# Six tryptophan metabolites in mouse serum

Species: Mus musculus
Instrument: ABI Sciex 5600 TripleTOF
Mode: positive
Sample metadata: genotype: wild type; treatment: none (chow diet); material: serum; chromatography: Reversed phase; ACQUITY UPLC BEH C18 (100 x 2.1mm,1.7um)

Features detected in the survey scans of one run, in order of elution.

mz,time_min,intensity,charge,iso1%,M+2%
110.0080,0.87,7.1e3,-,-,-
158.9634,0.95,6.9e3,-,-,-
203.0514,1.08,2.3e5,1,10,2
104.1060,1.08,8.5e3,-,-,-
385.1192,1.08,6.1e3,-,-,-
261.0101,1.08,4.6e3,-,-,-
318.9689,1.08,3.0e3,-,-,-
427.0925,1.12,1.7e4,-,-,-
449.0744,1.12,9.6e3,-,-,-
365.1022,1.12,6.6e3,-,-,-
325.1115,1.12,4.3e3,-,-,-
276.1188,1.12,3.6e3,-,-,-
97.0278,1.12,3.0e3,-,-,-
140.0669,1.12,2.4e3,-,-,-
175.1070,1.21,3.5e3,-,-,-
689.2063,1.25,1.2e4,-,-,-
118.0855,1.38,5.8e4,-,-,-
217.0673,1.38,1.7e4,-,-,-
204.1224,1.43,1.3e5,-,-,-
613.1557,1.43,1.3e5,1,27,13
150.0573,1.43,2.6e4,1,10,-
308.0839,1.43,2.6e4,-,-,-
635.1374,1.43,1.8e4,1,26,16
133.0307,1.43,1.2e4,-,-,-
484.1149,1.43,8.4e3,1,28,-
556.1336,1.43,4.9e3,-,-,-
666.0678,1.43,4.1e3,1,52,-
278.5717,1.43,4.1e3,-,-,-
130.0487,1.43,3.2e3,-,-,-
130.0850,1.43,2.7e3,-,-,-
333.0852,1.47,5.8e4,1,15,8
153.0397,1.47,1.1e4,-,-,-
215.0155,1.47,1.0e4,1,14,-
355.0673,1.47,9.2e3,1,21,-
308.5825,1.47,3.6e3,-,-,-
335.9765,1.47,2.4e3,-,-,-
307.0822,1.51,1.1e5,2,34,-
182.0805,1.56,5.1e4,1,9,-
165.0535,1.56,1.8e4,1,12,-
136.0748,1.56,1.4e4,-,-,-
